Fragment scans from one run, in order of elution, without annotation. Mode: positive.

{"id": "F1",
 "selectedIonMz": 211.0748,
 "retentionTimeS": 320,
 "data": [[86.067, 13], [98.028, 9], [99.031, 2], [114.052, 8], [115.057, 3], [119.009, 2], [127.047, 2], [135.035, 2], [138.079, 3], [154.019, 3], [162.967, 2], [183.088, 11], [184.095, 3], [211.074, 100]]}

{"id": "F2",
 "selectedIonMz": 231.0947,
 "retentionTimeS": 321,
 "data": [[86.067, 100], [87.070, 9], [116.958, 6], [123.919, 11], [129.057, 13], [131.046, 8], [181.041, 12], [182.042, 6], [185.100, 7], [211.079, 7], [214.072, 7], [231.098, 30]]}

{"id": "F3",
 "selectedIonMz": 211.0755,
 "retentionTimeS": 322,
 "data": [[82.040, 3], [86.068, 12], [98.028, 7], [114.053, 2], [115.044, 1], [127.045, 1], [137.017, 1], [139.079, 1], [154.024, 5], [167.079, 1], [171.026, 2], [183.057, 1], [183.088, 6], [211.075, 100]]}

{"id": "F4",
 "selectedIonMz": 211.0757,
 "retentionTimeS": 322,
 "data": [[86.067, 18], [87.072, 2], [98.027, 6], [125.030, 2], [126.001, 1], [138.082, 4], [139.078, 1], [145.004, 2], [154.022, 4], [155.031, 2], [155.107, 2], [183.091, 7], [194.052, 1], [211.076, 100]]}

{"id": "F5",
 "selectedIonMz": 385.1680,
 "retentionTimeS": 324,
 "data": [[126.008, 5], [136.028, 6], [165.031, 4], [169.075, 5], [197.064, 5], [233.063, 7], [262.113, 6], [272.069, 10], [284.978, 8], [297.089, 5], [322.941, 5], [325.135, 6], [359.089, 8], [385.173, 100]]}

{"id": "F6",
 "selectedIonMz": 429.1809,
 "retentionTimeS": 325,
 "data": [[82.920, 2], [162.952, 3], [187.901, 3], [252.727, 2], [264.787, 3], [279.977, 2], [297.023, 3], [303.089, 3], [311.197, 10], [398.958, 3], [399.905, 3], [409.142, 2], [412.999, 2], [429.181, 100]]}

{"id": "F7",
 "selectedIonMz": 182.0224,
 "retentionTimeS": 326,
 "data": [[82.037, 15], [97.044, 12], [115.059, 11], [127.081, 11], [138.023, 11], [138.044, 12], [139.041, 10], [140.022, 25], [146.992, 15], [153.089, 14], [155.063, 40], [164.017, 49], [164.038, 14], [182.023, 100]]}

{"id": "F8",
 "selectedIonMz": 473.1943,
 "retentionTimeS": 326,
 "data": [[152.028, 5], [167.937, 4], [180.044, 4], [191.063, 4], [212.084, 4], [216.930, 4], [229.081, 10], [250.971, 4], [299.045, 4], [334.844, 5], [363.028, 4], [372.105, 4], [428.675, 6], [473.193, 100]]}

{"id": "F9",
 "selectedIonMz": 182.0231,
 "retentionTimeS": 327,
 "data": [[110.038, 13], [114.055, 12], [123.009, 11], [126.003, 9], [137.067, 15], [138.036, 18], [139.055, 15], [140.025, 17], [153.093, 30], [155.065, 10], [156.019, 13], [164.020, 26], [165.048, 13], [182.022, 100]]}

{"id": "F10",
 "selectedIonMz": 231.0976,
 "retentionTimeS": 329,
 "data": [[86.070, 100], [118.048, 6], [134.993, 14], [189.000, 8], [193.071, 15], [206.852, 7]]}

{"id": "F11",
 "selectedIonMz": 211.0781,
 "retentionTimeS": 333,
 "data": [[86.069, 18], [98.031, 8], [99.035, 1], [107.051, 2], [114.054, 6], [130.962, 2], [138.087, 3], [154.025, 5], [155.104, 4], [183.094, 11], [185.013, 2], [185.104, 2], [193.074, 2], [211.079, 100]]}

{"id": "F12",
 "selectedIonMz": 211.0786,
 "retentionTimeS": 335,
 "data": [[86.069, 12], [98.029, 7], [99.031, 3], [114.050, 3], [138.084, 6], [139.086, 4], [154.024, 6], [166.063, 2], [182.942, 2], [183.095, 7], [194.062, 2], [195.035, 3], [196.065, 2], [211.078, 100]]}

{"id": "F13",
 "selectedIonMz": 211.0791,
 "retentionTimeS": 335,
 "data": [[86.008, 1], [86.069, 11], [87.074, 1], [98.030, 3], [114.053, 2], [138.084, 3], [143.944, 1], [154.026, 4], [155.105, 1], [168.083, 1], [178.056, 1], [183.091, 5], [186.067, 1], [211.079, 100]]}

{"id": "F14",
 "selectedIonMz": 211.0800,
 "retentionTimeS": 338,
 "data": [[81.008, 2], [86.068, 20], [87.071, 2], [98.031, 8], [114.054, 5], [120.043, 2], [127.047, 3], [138.088, 7], [154.026, 8], [155.105, 4], [182.868, 2], [183.096, 6], [185.911, 2], [211.081, 100]]}

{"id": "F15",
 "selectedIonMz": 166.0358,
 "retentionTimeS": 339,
 "data": [[84.931, 51], [93.048, 12], [95.031, 9], [102.942, 17], [120.043, 100], [122.051, 15], [123.054, 16], [131.009, 9], [132.011, 12], [135.044, 10], [139.045, 11], [139.111, 10], [147.039, 10], [166.038, 19]]}

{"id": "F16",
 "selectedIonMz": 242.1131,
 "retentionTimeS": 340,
 "data": [[84.054, 20], [85.017, 8], [86.068, 7], [96.041, 7], [112.047, 11], [113.068, 12], [125.033, 12], [129.061, 18], [141.061, 23], [144.906, 8], [181.046, 17], [225.093, 71], [228.046, 8], [242.113, 100]]}

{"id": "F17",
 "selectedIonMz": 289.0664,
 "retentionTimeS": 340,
 "data": [[105.038, 100], [110.038, 30], [116.034, 23], [135.060, 26], [159.026, 12], [169.024, 13], [183.961, 14], [185.110, 51], [223.081, 28], [251.082, 21], [258.034, 13], [261.052, 13], [287.225, 19], [289.067, 71]]}

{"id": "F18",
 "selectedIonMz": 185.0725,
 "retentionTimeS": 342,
 "data": [[82.047, 9], [83.060, 9], [86.068, 16], [101.915, 9], [124.000, 10], [148.920, 13], [152.019, 11], [157.087, 11], [161.917, 13], [163.914, 9], [173.031, 11], [179.921, 12], [182.039, 13], [185.073, 100]]}

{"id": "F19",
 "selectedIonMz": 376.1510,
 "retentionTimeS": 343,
 "data": [[86.034, 57], [116.023, 13], [117.035, 26], [119.047, 19], [131.044, 12], [133.018, 9], [145.056, 100], [146.064, 9], [159.075, 36], [170.973, 9], [185.080, 12], [230.090, 12], [331.032, 9], [376.147, 64]]}

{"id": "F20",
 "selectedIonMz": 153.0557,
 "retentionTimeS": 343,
 "data": [[107.057, 10], [110.027, 8], [123.056, 25], [125.073, 9], [128.995, 10], [133.891, 6], [135.021, 6], [135.047, 13], [138.987, 21], [153.055, 100]]}

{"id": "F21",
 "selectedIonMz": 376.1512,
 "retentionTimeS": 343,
 "data": [[86.033, 55], [98.031, 5], [105.040, 6], [117.038, 9], [119.047, 18], [136.047, 6], [145.057, 100], [159.070, 26], [160.071, 8], [313.014, 6], [364.082, 6], [369.079, 6], [374.075, 6], [376.155, 17]]}

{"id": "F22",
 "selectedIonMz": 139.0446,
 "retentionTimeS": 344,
 "data": [[96.038, 8], [98.066, 5], [108.038, 9], [109.040, 11], [113.076, 5], [117.899, 4], [120.971, 6], [121.039, 32], [122.043, 4], [124.016, 7], [124.863, 4], [139.045, 100]]}

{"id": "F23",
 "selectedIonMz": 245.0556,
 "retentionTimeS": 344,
 "data": [[111.994, 8], [118.050, 9], [120.042, 17], [124.046, 11], [125.032, 7], [130.026, 7], [140.103, 9], [147.070, 8], [148.029, 7], [154.025, 17], [181.041, 11], [192.821, 8], [221.080, 24], [245.056, 100]]}

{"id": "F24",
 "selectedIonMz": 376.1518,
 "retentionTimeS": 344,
 "data": [[86.036, 29], [117.034, 38], [119.052, 48], [120.052, 15], [131.048, 16], [145.056, 100], [146.074, 11], [159.069, 56], [167.038, 14], [174.079, 11], [230.083, 33], [231.088, 12], [233.019, 10], [376.152, 35]]}

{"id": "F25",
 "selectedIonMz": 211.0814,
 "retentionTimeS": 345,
 "data": [[86.053, 2], [86.071, 12], [87.070, 2], [98.031, 10], [114.056, 4], [138.089, 6], [154.028, 5], [155.035, 2], [183.094, 10], [185.870, 1], [190.967, 2], [193.077, 2], [193.999, 2], [211.082, 100]]}

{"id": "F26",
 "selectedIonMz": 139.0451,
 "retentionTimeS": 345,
 "data": [[86.071, 4], [108.035, 8], [109.040, 11], [111.024, 15], [111.058, 8], [115.930, 8], [116.942, 5], [120.008, 6], [121.038, 35], [139.044, 100]]}

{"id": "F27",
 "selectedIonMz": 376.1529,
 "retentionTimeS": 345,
 "data": [[86.033, 100], [91.026, 11], [117.036, 17], [119.049, 54], [120.053, 7], [131.046, 15], [145.059, 62], [146.061, 8], [159.069, 29], [160.072, 8], [185.077, 7], [227.051, 6], [230.088, 24], [376.151, 38]]}

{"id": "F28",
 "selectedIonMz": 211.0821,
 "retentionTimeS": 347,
 "data": [[86.070, 12], [98.029, 7], [114.021, 1], [114.059, 2], [125.038, 2], [137.029, 1], [138.084, 3], [140.093, 1], [154.028, 7], [155.110, 2], [156.110, 2], [165.086, 2], [183.096, 3], [211.083, 100]]}

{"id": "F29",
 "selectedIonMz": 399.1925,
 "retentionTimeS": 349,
 "data": [[81.045, 4], [171.101, 4], [174.966, 13], [178.038, 4], [212.090, 4], [214.066, 4], [231.015, 16], [232.023, 5], [258.018, 5], [262.965, 6], [287.053, 7], [337.899, 5], [357.892, 4], [399.193, 100]]}

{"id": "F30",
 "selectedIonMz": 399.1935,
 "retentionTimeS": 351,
 "data": [[86.030, 5], [90.030, 4], [98.065, 3], [110.040, 3], [139.999, 3], [165.017, 3], [179.034, 3], [181.040, 3], [197.069, 3], [286.229, 6], [312.001, 3], [352.831, 4], [361.065, 4], [399.193, 100]]}

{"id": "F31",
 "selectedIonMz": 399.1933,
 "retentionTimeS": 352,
 "data": [[133.043, 6], [156.911, 5], [165.057, 5], [192.039, 4], [202.989, 4], [212.076, 6], [214.054, 5], [218.010, 4], [230.866, 4], [270.958, 4], [281.171, 5], [314.924, 4], [397.095, 4], [399.193, 100]]}

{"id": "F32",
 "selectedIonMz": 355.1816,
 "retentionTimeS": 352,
 "data": [[86.073, 11], [120.047, 14], [188.995, 11], [189.107, 12], [194.957, 14], [214.983, 13], [229.103, 11], [288.981, 16], [299.127, 13], [308.101, 11], [310.959, 13], [313.200, 10], [348.007, 11], [355.179, 100]]}

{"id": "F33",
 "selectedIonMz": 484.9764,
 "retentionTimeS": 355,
 "data": [[138.997, 2], [140.844, 2], [177.071, 2], [180.031, 2], [223.003, 4], [224.987, 4], [226.978, 2], [277.029, 2], [294.906, 2], [298.995, 3], [300.971, 2], [310.234, 2], [373.028, 2], [484.976, 100]]}

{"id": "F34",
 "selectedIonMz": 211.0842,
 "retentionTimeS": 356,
 "data": [[86.072, 18], [98.033, 9], [99.033, 2], [107.011, 2], [108.014, 2], [110.019, 2], [114.058, 2], [154.028, 7], [155.034, 4], [155.110, 2], [169.033, 2], [180.034, 2], [183.094, 3], [211.084, 100]]}

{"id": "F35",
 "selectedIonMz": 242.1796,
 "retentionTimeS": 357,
 "data": [[86.072, 3], [105.032, 5], [120.048, 20], [134.919, 3], [156.026, 4], [174.945, 4], [181.048, 4], [181.086, 7], [197.071, 8], [217.067, 4], [220.843, 5], [225.060, 8], [225.100, 9], [242.180, 100]]}

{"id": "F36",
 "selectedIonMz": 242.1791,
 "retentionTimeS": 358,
 "data": [[85.076, 4], [88.042, 4], [98.022, 3], [114.011, 5], [124.950, 3], [127.016, 3], [130.050, 4], [135.079, 4], [136.074, 4], [146.991, 5], [172.069, 4], [197.073, 6], [220.958, 4], [242.180, 100]]}

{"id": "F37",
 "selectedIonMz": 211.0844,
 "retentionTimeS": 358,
 "data": [[86.072, 15], [97.050, 2], [98.031, 10], [114.057, 4], [138.088, 3], [139.087, 2], [154.026, 2], [155.113, 2], [167.082, 2], [183.097, 8], [184.115, 2], [185.109, 2], [191.982, 2], [211.085, 100]]}

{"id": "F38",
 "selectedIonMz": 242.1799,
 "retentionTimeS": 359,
 "data": [[120.047, 9], [126.018, 11], [126.056, 6], [139.010, 6], [154.019, 7], [168.002, 5], [170.051, 7], [192.861, 9], [199.076, 5], [206.076, 6], [207.966, 7], [215.825, 5], [225.059, 5], [242.179, 100]]}

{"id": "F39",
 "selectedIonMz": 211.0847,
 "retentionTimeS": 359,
 "data": [[86.071, 13], [98.031, 9], [114.059, 2], [114.078, 2], [126.090, 2], [138.089, 2], [140.106, 2], [154.029, 9], [161.026, 2], [165.093, 2], [183.096, 6], [183.121, 2], [189.029, 2], [211.086, 100]]}

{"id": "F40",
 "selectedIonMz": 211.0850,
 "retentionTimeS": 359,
 "data": [[86.071, 25], [94.039, 2], [98.029, 5], [125.034, 2], [138.087, 5], [154.030, 4], [155.109, 5], [156.041, 2], [165.094, 2], [166.074, 2], [182.864, 2], [183.099, 11], [184.108, 4], [211.085, 100]]}

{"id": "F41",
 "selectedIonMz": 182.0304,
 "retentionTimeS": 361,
 "data": [[83.032, 7], [122.060, 11], [138.014, 9], [140.032, 9], [141.029, 11], [148.975, 7], [153.098, 8], [155.070, 7], [160.003, 8], [164.023, 12], [164.046, 7], [169.013, 7], [172.032, 8], [182.030, 100]]}

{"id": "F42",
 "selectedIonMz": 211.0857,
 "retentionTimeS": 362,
 "data": [[86.072, 19], [98.031, 16], [114.057, 4], [120.041, 2], [138.090, 7], [153.023, 3], [154.030, 6], [155.114, 5], [168.090, 4], [169.053, 3], [176.020, 2], [183.101, 5], [189.030, 2], [211.085, 100]]}

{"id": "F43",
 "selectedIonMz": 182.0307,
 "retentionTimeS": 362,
 "data": [[127.092, 11], [139.048, 12], [139.074, 9], [146.033, 10], [150.995, 11], [153.055, 19], [155.072, 9], [156.074, 8], [163.027, 8], [164.024, 44], [164.981, 9], [166.016, 8], [169.989, 13], [182.031, 100]]}

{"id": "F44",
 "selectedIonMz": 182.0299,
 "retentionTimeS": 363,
 "data": [[98.053, 13], [110.035, 10], [122.023, 12], [125.034, 14], [127.086, 11], [135.055, 14], [136.057, 10], [138.040, 12], [151.047, 13], [153.092, 10], [155.070, 13], [160.202, 11], [165.063, 14], [182.033, 100]]}

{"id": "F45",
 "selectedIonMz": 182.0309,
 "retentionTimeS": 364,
 "data": [[86.076, 7], [124.011, 10], [125.065, 6], [128.023, 6], [135.050, 5], [138.039, 10], [140.924, 6], [141.034, 6], [150.946, 6], [153.095, 6], [154.091, 6], [155.078, 9], [171.021, 7], [182.032, 100]]}

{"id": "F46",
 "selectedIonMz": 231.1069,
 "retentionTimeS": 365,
 "data": [[86.071, 100], [87.074, 8], [116.015, 9], [118.052, 16], [118.914, 6], [149.038, 7], [168.092, 12], [181.048, 6], [186.079, 10], [191.910, 9], [196.069, 10], [205.081, 7], [212.059, 11], [216.873, 11]]}

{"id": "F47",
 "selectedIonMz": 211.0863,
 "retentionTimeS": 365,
 "data": [[81.051, 2], [86.071, 24], [98.032, 9], [114.057, 9], [115.971, 1], [138.091, 7], [154.035, 3], [155.040, 2], [155.109, 4], [168.020, 2], [168.038, 1], [183.097, 6], [184.102, 2], [211.086, 100]]}

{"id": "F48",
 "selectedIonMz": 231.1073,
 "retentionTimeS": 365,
 "data": [[86.071, 100], [111.997, 12], [118.053, 9], [132.928, 10], [179.067, 12], [182.053, 14], [182.959, 9], [188.927, 10], [208.039, 11], [231.108, 17]]}

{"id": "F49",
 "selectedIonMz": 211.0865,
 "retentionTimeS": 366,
 "data": [[85.007, 2], [86.073, 21], [87.070, 2], [98.032, 16], [111.079, 2], [114.060, 5], [138.090, 3], [153.998, 3], [154.030, 14], [155.025, 2], [168.005, 2], [170.033, 3], [183.101, 9], [211.088, 100]]}

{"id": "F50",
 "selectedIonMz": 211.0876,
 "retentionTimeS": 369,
 "data": [[82.045, 2], [86.074, 16], [87.078, 3], [98.033, 4], [114.061, 4], [126.025, 2], [138.091, 4], [153.032, 2], [154.032, 8], [166.081, 3], [176.971, 2], [183.097, 9], [194.070, 2], [211.087, 100]]}

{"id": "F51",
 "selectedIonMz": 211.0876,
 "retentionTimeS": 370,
 "data": [[86.073, 15], [96.059, 3], [98.033, 7], [98.066, 2], [114.061, 3], [126.057, 2], [135.046, 2], [138.092, 6], [154.033, 10], [155.027, 3], [155.114, 2], [183.102, 4], [194.069, 2], [211.087, 100]]}

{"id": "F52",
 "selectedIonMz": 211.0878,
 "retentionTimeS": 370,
 "data": [[86.036, 4], [86.073, 17], [98.030, 5], [138.090, 8], [139.093, 2], [152.024, 3], [153.027, 3], [154.033, 11], [155.118, 4], [164.805, 3], [180.033, 3], [183.099, 12], [185.115, 2], [211.088, 100]]}

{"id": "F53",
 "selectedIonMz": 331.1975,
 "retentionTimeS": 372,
 "data": [[83.062, 22], [85.078, 14], [95.059, 42], [97.075, 10], [99.088, 15], [109.073, 43], [111.087, 14], [123.085, 18], [137.096, 15], [221.170, 12], [239.175, 88], [257.178, 10], [313.191, 100], [314.197, 20]]}

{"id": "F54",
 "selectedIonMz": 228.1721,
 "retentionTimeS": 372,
 "data": [[84.055, 3], [85.048, 2], [85.073, 2], [86.073, 26], [97.076, 4], [98.078, 4], [110.042, 4], [114.056, 3], [152.964, 2], [181.050, 10], [182.100, 3], [188.028, 2], [197.195, 2], [228.171, 100]]}

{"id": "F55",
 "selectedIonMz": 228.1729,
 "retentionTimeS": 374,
 "data": [[83.064, 34], [85.062, 12], [86.072, 58], [118.059, 13], [121.031, 13], [126.089, 13], [140.108, 11], [173.080, 13], [181.049, 32], [186.907, 11], [196.053, 11], [217.047, 12], [222.089, 12], [228.172, 100]]}

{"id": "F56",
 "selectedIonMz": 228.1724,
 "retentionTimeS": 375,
 "data": [[82.918, 9], [84.056, 8], [86.073, 100], [90.951, 10], [113.074, 7], [123.054, 7], [141.064, 20], [154.028, 8], [155.961, 8], [181.049, 54], [207.053, 7], [211.055, 15], [217.047, 8], [228.173, 83]]}

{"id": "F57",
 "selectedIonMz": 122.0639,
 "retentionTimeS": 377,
 "data": [[84.055, 5], [105.043, 100], [106.050, 8], [122.063, 50]]}

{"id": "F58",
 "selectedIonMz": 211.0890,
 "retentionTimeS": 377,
 "data": [[86.073, 19], [98.035, 8], [110.053, 2], [114.061, 3], [130.048, 3], [138.091, 12], [139.097, 3], [154.032, 5], [155.111, 3], [165.046, 2], [179.026, 2], [183.100, 15], [193.023, 3], [211.090, 100]]}

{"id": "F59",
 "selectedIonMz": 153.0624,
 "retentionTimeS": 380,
 "data": [[106.043, 11], [110.039, 10], [111.042, 10], [113.040, 12], [123.060, 31], [135.042, 5], [135.057, 7], [140.006, 11], [153.062, 100]]}

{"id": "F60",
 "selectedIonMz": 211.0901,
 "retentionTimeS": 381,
 "data": [[86.074, 15], [98.033, 10], [100.060, 2], [114.059, 3], [129.950, 2], [137.033, 2], [138.090, 5], [154.036, 5], [155.114, 2], [180.032, 2], [183.104, 9], [184.108, 2], [185.019, 2], [211.091, 100]]}

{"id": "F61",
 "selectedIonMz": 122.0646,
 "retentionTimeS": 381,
 "data": [[79.033, 6], [80.908, 7], [105.042, 100], [110.002, 8], [110.141, 3], [111.031, 8], [122.063, 14]]}

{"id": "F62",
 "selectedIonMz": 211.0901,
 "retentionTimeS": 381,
 "data": [[83.051, 1], [86.074, 13], [98.032, 7], [98.048, 2], [126.045, 2], [139.070, 2], [154.043, 2], [155.038, 2], [155.116, 1], [183.105, 7], [184.100, 1], [192.963, 1], [193.023, 1], [211.090, 100]]}

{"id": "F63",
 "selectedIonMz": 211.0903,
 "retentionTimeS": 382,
 "data": [[86.072, 27], [87.076, 5], [96.019, 2], [97.039, 2], [98.034, 14], [107.059, 2], [112.056, 2], [119.021, 2], [135.051, 2], [138.093, 7], [154.032, 7], [176.031, 2], [194.066, 3], [211.089, 100]]}

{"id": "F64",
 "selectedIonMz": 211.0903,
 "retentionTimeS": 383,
 "data": [[86.072, 22], [87.077, 2], [98.035, 6], [99.038, 2], [114.061, 6], [116.067, 2], [138.092, 6], [154.034, 12], [155.114, 3], [166.081, 4], [183.101, 4], [189.033, 2], [194.071, 2], [211.091, 100]]}

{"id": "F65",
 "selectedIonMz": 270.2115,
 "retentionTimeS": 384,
 "data": [[94.046, 10], [97.075, 11], [102.064, 8], [116.079, 9], [174.936, 6], [184.108, 12], [185.000, 6], [195.082, 7], [211.870, 10], [228.011, 9], [242.049, 10], [257.060, 10], [268.199, 7], [270.210, 100]]}

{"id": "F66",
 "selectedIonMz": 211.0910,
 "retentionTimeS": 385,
 "data": [[86.074, 18], [96.056, 2], [98.034, 8], [100.992, 2], [114.061, 2], [138.095, 5], [139.058, 2], [154.036, 4], [167.111, 2], [168.095, 2], [183.102, 5], [184.107, 2], [194.068, 3], [211.090, 100]]}

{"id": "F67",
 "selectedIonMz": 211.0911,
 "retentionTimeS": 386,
 "data": [[86.074, 13], [87.076, 2], [98.033, 6], [114.066, 2], [138.090, 5], [154.030, 5], [154.050, 2], [164.072, 2], [165.092, 2], [167.112, 2], [183.104, 5], [185.127, 4], [189.038, 3], [211.091, 100]]}

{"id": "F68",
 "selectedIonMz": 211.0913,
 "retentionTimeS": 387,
 "data": [[86.074, 18], [98.036, 7], [109.055, 2], [114.059, 4], [114.075, 2], [127.049, 1], [138.092, 5], [152.030, 1], [154.033, 6], [155.116, 1], [167.107, 2], [183.101, 3], [195.045, 1], [211.091, 100]]}

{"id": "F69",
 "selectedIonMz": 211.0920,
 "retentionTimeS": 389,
 "data": [[86.074, 16], [97.038, 2], [98.035, 7], [99.035, 2], [114.063, 6], [125.047, 2], [138.094, 5], [154.031, 3], [155.112, 3], [156.120, 3], [167.116, 2], [183.106, 7], [207.085, 2], [211.092, 100]]}

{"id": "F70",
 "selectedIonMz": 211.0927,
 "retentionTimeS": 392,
 "data": [[86.074, 29], [87.081, 5], [97.041, 4], [98.037, 12], [114.061, 2], [126.049, 3], [138.095, 4], [154.037, 13], [155.040, 2], [155.117, 6], [177.098, 3], [183.107, 4], [193.091, 4], [211.092, 100]]}

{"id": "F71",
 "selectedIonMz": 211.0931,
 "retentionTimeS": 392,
 "data": [[86.074, 24], [98.035, 9], [100.044, 2], [114.065, 5], [126.092, 2], [127.055, 2], [138.095, 6], [140.108, 4], [154.035, 11], [155.122, 2], [156.122, 3], [183.107, 9], [193.060, 3], [211.093, 100]]}

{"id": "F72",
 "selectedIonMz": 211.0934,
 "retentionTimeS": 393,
 "data": [[84.936, 1], [86.075, 16], [87.079, 2], [98.035, 9], [114.065, 4], [127.059, 2], [154.034, 5], [155.042, 5], [157.120, 2], [167.014, 4], [174.057, 2], [183.104, 3], [184.111, 1], [211.093, 100]]}

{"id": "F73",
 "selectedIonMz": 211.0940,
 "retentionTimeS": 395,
 "data": [[86.075, 17], [98.035, 1], [113.039, 1], [114.061, 2], [115.026, 2], [126.098, 1], [138.093, 5], [167.051, 1], [171.062, 1], [183.105, 15], [193.028, 1], [211.093, 100]]}

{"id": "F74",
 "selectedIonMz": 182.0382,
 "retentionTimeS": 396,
 "data": [[84.917, 7], [86.077, 12], [123.061, 7], [125.047, 8], [136.080, 9], [138.039, 7], [139.063, 10], [140.033, 19], [153.103, 25], [156.028, 10], [163.021, 7], [164.030, 42], [165.063, 7], [182.038, 100]]}

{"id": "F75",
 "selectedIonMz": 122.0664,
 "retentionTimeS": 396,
 "data": [[77.021, 12], [79.038, 13], [83.039, 7], [105.044, 100], [122.065, 87]]}

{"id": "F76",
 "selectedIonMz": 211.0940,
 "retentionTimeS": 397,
 "data": [[84.020, 1], [86.074, 13], [91.033, 2], [98.036, 8], [113.930, 1], [114.064, 6], [125.042, 1], [136.076, 1], [154.037, 5], [166.979, 2], [183.109, 2], [188.891, 1], [193.064, 1], [211.094, 100]]}

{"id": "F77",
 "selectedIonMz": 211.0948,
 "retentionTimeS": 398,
 "data": [[86.076, 24], [98.036, 8], [114.064, 3], [130.003, 2], [131.056, 1], [137.064, 2], [140.113, 2], [153.070, 2], [154.037, 9], [155.119, 2], [183.107, 10], [185.117, 1], [194.075, 2], [211.095, 100]]}

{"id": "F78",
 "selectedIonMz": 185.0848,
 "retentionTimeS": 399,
 "data": [[86.076, 23], [97.041, 11], [111.030, 10], [114.938, 18], [115.936, 16], [118.937, 18], [130.974, 10], [133.945, 10], [143.029, 14], [148.925, 16], [161.933, 23], [170.045, 21], [181.928, 11], [185.087, 100]]}

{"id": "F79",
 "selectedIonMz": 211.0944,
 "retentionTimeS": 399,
 "data": [[86.076, 12], [87.082, 3], [95.037, 2], [95.049, 3], [98.038, 11], [114.068, 4], [138.092, 6], [154.034, 8], [155.125, 4], [156.121, 2], [168.044, 3], [184.124, 2], [194.057, 3], [211.095, 100]]}

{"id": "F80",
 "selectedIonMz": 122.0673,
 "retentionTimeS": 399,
 "data": [[79.036, 8], [79.962, 5], [98.005, 14], [103.028, 9], [105.043, 100], [109.984, 14], [122.070, 46]]}

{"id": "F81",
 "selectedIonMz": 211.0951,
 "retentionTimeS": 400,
 "data": [[86.073, 6], [87.075, 2], [98.035, 6], [114.064, 3], [115.057, 2], [138.097, 4], [151.048, 2], [154.038, 12], [155.036, 4], [155.121, 3], [166.081, 3], [183.106, 8], [194.074, 3], [211.094, 100]]}

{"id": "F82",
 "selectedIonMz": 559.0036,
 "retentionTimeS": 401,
 "data": [[120.048, 2], [208.965, 2], [223.010, 2], [224.012, 2], [225.004, 4], [225.991, 3], [226.992, 2], [297.022, 2], [298.990, 3], [300.982, 2], [356.986, 7], [373.022, 5], [374.014, 2], [559.002, 100]]}

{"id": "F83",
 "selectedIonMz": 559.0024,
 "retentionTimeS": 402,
 "data": [[118.057, 2], [223.014, 2], [224.018, 2], [225.009, 4], [226.991, 3], [299.988, 2], [300.986, 2], [355.988, 2], [356.987, 2], [371.025, 2], [372.016, 4], [373.008, 6], [374.015, 3], [559.002, 100]]}

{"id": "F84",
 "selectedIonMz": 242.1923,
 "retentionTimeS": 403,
 "data": [[97.043, 11], [133.955, 6], [141.068, 18], [154.068, 10], [168.000, 7], [168.128, 9], [193.061, 8], [197.115, 11], [200.080, 10], [225.083, 18], [242.191, 100]]}

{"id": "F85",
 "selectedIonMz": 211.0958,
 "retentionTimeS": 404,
 "data": [[86.075, 13], [98.038, 9], [114.061, 5], [123.053, 2], [127.034, 3], [138.093, 3], [153.022, 2], [154.034, 5], [164.071, 2], [165.103, 2], [173.931, 2], [183.106, 7], [184.097, 2], [211.096, 100]]}

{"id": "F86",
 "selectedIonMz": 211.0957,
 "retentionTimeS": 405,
 "data": [[86.077, 17], [87.081, 2], [98.038, 9], [114.024, 2], [114.042, 2], [126.035, 2], [138.096, 4], [154.038, 6], [155.043, 2], [155.118, 5], [156.043, 2], [166.091, 2], [183.109, 10], [211.097, 100]]}

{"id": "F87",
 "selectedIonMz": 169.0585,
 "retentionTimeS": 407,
 "data": [[85.056, 8], [109.050, 5], [122.054, 9], [125.031, 7], [126.034, 7], [138.946, 13], [139.054, 6], [141.076, 6], [169.058, 100]]}

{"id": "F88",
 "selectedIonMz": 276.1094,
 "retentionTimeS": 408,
 "data": [[84.003, 10], [91.032, 17], [120.053, 10], [129.073, 20], [136.042, 20], [203.035, 13], [214.024, 10], [220.142, 14], [231.094, 16], [259.085, 28], [260.094, 18], [266.069, 10], [274.213, 35], [276.108, 100]]}

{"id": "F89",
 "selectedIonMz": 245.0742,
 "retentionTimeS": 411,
 "data": [[116.046, 9], [120.051, 14], [124.056, 12], [125.041, 9], [130.041, 12], [154.037, 23], [181.056, 38], [181.117, 11], [183.057, 8], [197.076, 9], [200.065, 8], [201.061, 9], [221.103, 14], [245.076, 100]]}

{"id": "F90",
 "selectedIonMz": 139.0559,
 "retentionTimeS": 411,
 "data": [[83.025, 7], [95.027, 3], [96.053, 8], [108.040, 4], [109.049, 9], [110.024, 7], [111.066, 8], [120.012, 5], [121.048, 11], [125.931, 6], [135.917, 11], [139.055, 100]]}

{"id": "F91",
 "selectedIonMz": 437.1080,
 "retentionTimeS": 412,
 "data": [[85.065, 9], [122.009, 9], [130.025, 9], [136.044, 31], [137.049, 16], [156.859, 9], [203.029, 9], [203.057, 100], [205.058, 15], [207.069, 27], [233.077, 9], [235.059, 8], [366.081, 13], [432.084, 9]]}

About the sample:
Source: Escherichia coli
MS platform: maXis 4G
Material: culture supernatant
Extract: solid-phase extraction, methanol eluate
Medium: tryptic soy broth
Study: AMG Bloom Attack
